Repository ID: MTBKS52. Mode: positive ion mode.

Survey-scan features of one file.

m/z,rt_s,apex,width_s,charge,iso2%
453.247,620,8.1e0,5,-,-
128.953,621,3.7e1,8,-,-
1033.541,621,7.1e0,4,-,-
135.121,621,1.2e1,3,-,-
346.300,622,3.7e1,6,-,-
493.285,622,9.1e0,6,-,-
492.276,623,1.8e1,3,-,-
156.967,623,9.9e0,4,-,-
346.305,623,2.9e1,7,-,-
404.344,623,1.5e1,6,-,-
159.970,623,1.0e1,8,-,-
109.101,624,6.8e0,7,-,-
100.011,624,6.1e0,14,-,-
366.152,624,4.1e1,11,-,-
139.991,624,2.6e1,7,-,-
625.792,624,1.0e1,5,-,-
405.345,624,9.1e0,5,-,-
169.984,624,7.1e0,4,-,-
201.010,625,1.0e1,3,-,-
365.648,625,1.0e1,4,-,-
143.966,625,2.3e1,3,-,-
165.994,625,1.1e1,6,-,-
741.258,625,8.1e0,4,-,-
571.242,626,2.3e1,6,-,-
728.313,626,1.2e1,5,-,-
735.299,626,9.1e0,4,-,-
706.333,626,3.6e1,7,-,-
135.117,626,1.4e1,6,-,-
269.186,626,1.4e1,4,-,-
678.397,626,1.3e1,5,-,-
652.244,626,6.1e0,7,-,-
677.382,627,4.4e1,6,-,-
130.972,627,3.7e1,17,-,-
111.523,627,2.0e1,28,-,-
111.990,627,1.3e1,4,-,-
1043.518,627,1.3e1,3,-,-
578.294,627,1.0e1,3,-,-
452.242,627,9.1e0,6,-,-
515.331,627,4.5e1,9,-,-
111.520,627,1.9e1,8,-,-
